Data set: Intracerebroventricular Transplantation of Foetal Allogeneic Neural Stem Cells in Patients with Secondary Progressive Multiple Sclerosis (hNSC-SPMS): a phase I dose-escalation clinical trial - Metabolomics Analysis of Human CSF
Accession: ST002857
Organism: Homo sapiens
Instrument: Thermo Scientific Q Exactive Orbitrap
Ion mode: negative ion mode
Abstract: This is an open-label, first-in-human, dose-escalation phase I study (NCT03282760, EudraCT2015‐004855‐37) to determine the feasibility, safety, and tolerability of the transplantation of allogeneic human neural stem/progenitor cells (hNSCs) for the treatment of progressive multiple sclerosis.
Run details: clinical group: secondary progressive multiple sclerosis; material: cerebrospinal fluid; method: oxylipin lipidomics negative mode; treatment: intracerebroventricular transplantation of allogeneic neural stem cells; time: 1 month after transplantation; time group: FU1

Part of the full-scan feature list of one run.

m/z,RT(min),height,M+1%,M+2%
159.0668,1.84,1.3e5,-,-
105.0446,1.84,7.8e4,-,-
146.9223,1.84,7.2e4,-,-
147.9203,1.84,6.7e4,-,-
221.1043,1.84,6.3e4,-,-
204.1139,1.84,5.1e4,-,-
194.9733,1.84,4.2e4,-,-
245.1042,1.84,3.7e4,-,-
147.9567,1.84,3.4e4,-,-
183.0664,1.84,3.3e4,-,-
147.0667,1.85,1.2e5,-,-
191.0933,1.85,1.0e5,-,-
203.0935,1.85,9.7e4,-,-
233.1044,1.85,5.4e4,-,-
161.0825,1.85,4.5e4,-,-
165.0774,1.85,4.2e4,-,-
231.1248,1.85,3.8e4,-,-
198.0781,1.85,3.5e4,-,-
214.0733,1.85,3.0e4,-,-
108.0555,1.85,2.6e4,-,-
212.0938,1.85,2.5e4,-,-
171.0669,1.86,1.2e5,-,-
205.1091,1.86,1.0e5,-,-
119.0603,1.86,5.2e4,-,-
193.1090,1.86,4.5e4,-,-
230.1046,1.86,4.0e4,-,-
158.0715,1.86,3.7e4,-,-
226.0069,1.86,2.8e4,-,-
242.0555,1.86,2.3e4,-,-
225.0074,1.86,1.7e5,-,-
229.1092,1.86,7.3e4,-,-
176.0922,1.86,5.6e4,-,-
165.0549,1.86,2.9e4,-,-
215.0930,1.87,6.9e4,-,-
213.0772,1.87,3.4e4,-,-
231.0884,1.87,3.1e4,-,-
217.1092,1.88,1.1e5,-,-
146.9224,1.88,8.0e4,-,-
185.0817,1.88,5.5e4,-,-
179.0931,1.88,3.8e4,-,-
231.9315,1.88,3.7e4,-,-
255.0877,1.89,4.5e4,-,-
200.0936,1.89,3.1e4,-,-
204.0663,1.89,2.6e4,-,-
131.0432,1.89,2.5e4,-,-
146.9603,1.90,1.7e5,-,-
114.9329,1.90,8.3e4,-,-
219.1249,1.90,4.1e4,-,-
236.0931,1.90,3.8e4,-,-
258.1361,1.90,2.6e4,-,-
118.9651,1.90,2.2e4,-,-
149.9360,1.90,9.8e4,-,-
150.9146,1.91,2.5e4,-,-
335.9608,1.92,2.6e4,-,-
275.1516,1.92,2.5e4,-,-
194.9238,1.93,2.6e4,-,-
263.1517,1.93,2.4e4,-,-
118.9257,1.94,7.5e4,-,-
243.0182,1.94,5.9e4,-,-
117.9275,1.94,2.6e5,-,-
157.0862,1.94,2.5e5,9,-
200.1288,1.94,6.3e4,-,-
225.0739,1.94,4.3e4,-,-
190.9494,1.94,2.5e4,-,-
131.0354,1.95,8.9e4,-,-
192.9284,1.95,6.6e4,-,-
236.1405,1.95,5.0e4,-,-
329.9012,1.95,2.7e4,-,-
212.9157,1.95,2.3e4,-,-
261.1352,1.96,6.7e4,-,-
209.1292,1.97,2.6e4,-,-
178.9932,1.98,2.2e4,-,-
146.9224,2.00,7.9e4,-,-
696.7729,2.00,5.8e4,63,-
186.9289,2.00,2.2e4,-,-
191.9467,2.00,4.2e4,-,-
183.8973,2.01,2.3e4,-,-
155.1069,2.02,3.2e4,-,-
583.2570,2.02,9.5e4,32,-
118.9316,2.02,2.5e4,-,-
236.9122,2.02,2.3e4,-,-
146.9223,2.03,7.1e4,-,-
144.9225,2.03,4.5e4,-,-
273.0984,2.05,4.4e4,-,-
219.8453,2.05,2.2e4,-,-
180.9168,2.05,2.2e4,-,-
596.0108,2.06,3.7e4,-,-
389.0917,2.06,2.9e4,-,-
146.9224,2.06,7.5e4,-,-
216.8535,2.06,3.6e4,-,-
297.1345,2.08,5.7e4,-,-
343.1401,2.08,4.7e4,-,-
135.0441,2.08,7.2e4,-,-
165.0186,2.08,5.0e4,-,-
661.9982,2.08,3.0e4,-,-
199.0219,2.08,2.4e4,-,-
224.0927,2.09,2.7e4,-,-
256.1557,2.09,2.2e4,-,-
276.0783,2.10,2.2e4,-,-
160.9978,2.11,2.4e4,-,-
239.9494,2.11,2.3e4,-,-
249.9782,2.12,1.9e5,-,-
209.0789,2.12,9.7e4,-,-
125.0960,2.12,5.5e4,-,-
360.2396,2.14,3.9e4,-,-
281.9686,2.14,1.0e5,-,-
359.9462,2.14,9.3e4,-,-
271.1191,2.14,3.5e4,-,-
161.0124,2.14,3.0e4,-,-
285.1347,2.14,2.8e4,-,-
308.9840,2.14,2.7e4,-,-
265.9741,2.14,2.6e4,-,-
447.0827,2.14,2.5e4,-,-
356.9878,2.14,2.4e4,-,-
289.9061,2.15,1.3e5,-,-
310.9631,2.15,1.0e5,-,-
291.9031,2.15,9.1e4,-,-
278.9945,2.15,5.2e4,-,-
375.0535,2.15,4.9e4,-,-
266.9627,2.15,4.3e4,-,-
345.9586,2.15,3.8e4,-,-
345.1558,2.15,3.3e4,-,-
315.9199,2.15,3.3e4,-,-
377.9509,2.15,2.9e4,-,-
258.1712,2.15,2.5e4,-,-
324.9248,2.15,2.2e4,-,-
281.0101,2.16,1.9e5,-,-
307.9480,2.16,1.3e5,-,-
243.1238,2.16,7.9e4,-,-
146.9224,2.16,7.4e4,-,-
224.0314,2.16,6.3e4,-,-
215.0095,2.16,5.8e4,-,-
267.9641,2.16,4.1e4,-,-
381.0265,2.16,3.9e4,-,-
441.9593,2.16,3.7e4,-,-
259.1196,2.16,3.6e4,-,-
300.9343,2.16,3.3e4,-,-
305.9691,2.16,2.6e4,-,-
313.1296,2.16,2.5e4,-,-
211.0460,2.16,2.2e5,-,-
220.9756,2.16,2.1e5,-,-
431.9615,2.16,2.0e5,19,-
382.0055,2.16,1.6e5,21,-
451.9883,2.16,1.3e5,30,-
419.9775,2.16,1.2e5,25,46
301.9318,2.16,1.1e5,-,-
310.9314,2.16,8.8e4,-,-
247.9632,2.16,8.4e4,-,-
355.0473,2.16,6.9e4,-,-
407.9844,2.16,6.3e4,-,-
256.9338,2.16,6.1e4,-,-
349.9173,2.16,5.7e4,-,-
130.9826,2.16,4.1e4,-,-
499.9496,2.16,4.1e4,-,-
223.9738,2.16,4.0e4,-,-
304.9328,2.16,3.7e4,-,-
496.0144,2.16,3.6e4,-,-
279.0309,2.16,3.6e4,-,-
308.9927,2.16,3.6e4,-,-
168.9886,2.16,3.2e4,-,-
246.9668,2.16,2.9e4,-,-
221.9749,2.16,2.7e4,-,-
297.9393,2.16,2.7e4,-,-
236.9707,2.16,2.6e4,-,-
306.9309,2.16,2.5e4,-,-
463.8990,2.16,2.4e4,-,-
313.1661,2.16,2.3e4,-,-
292.9862,2.16,2.2e4,-,-
272.9737,2.16,2.2e4,-,-
299.9348,2.17,3.0e5,-,-
255.0108,2.17,2.4e5,-,-
307.9843,2.17,2.3e5,-,-
254.9369,2.17,1.5e5,-,-
253.0151,2.17,9.1e4,-,-
199.0972,2.17,6.7e4,-,-
265.9652,2.17,6.2e4,-,-
227.0156,2.17,6.0e4,-,-
227.0926,2.17,5.5e4,-,-
308.9307,2.17,5.2e4,-,-
241.1084,2.17,5.1e4,-,-
307.9322,2.17,4.7e4,-,-
127.0390,2.17,4.0e4,-,-
321.9999,2.17,4.0e4,-,-
155.0705,2.17,3.7e4,-,-
262.9704,2.17,3.4e4,-,-
255.1242,2.17,3.1e4,-,-
197.0817,2.17,3.0e4,-,-
229.0114,2.17,2.6e4,-,-
293.9687,2.17,2.4e4,-,-
327.1452,2.17,2.2e4,-,-
375.1664,2.17,8.3e4,-,-
541.2659,2.17,8.1e4,27,-
307.9688,2.17,5.3e4,-,-
335.8887,2.17,3.7e4,-,-
315.9294,2.17,3.5e4,-,-
209.0667,2.17,3.2e4,-,-
150.0119,2.17,2.8e4,-,-
397.1487,2.17,2.5e4,-,-
311.9605,2.18,6.6e4,-,-
552.1490,2.18,2.3e4,-,-
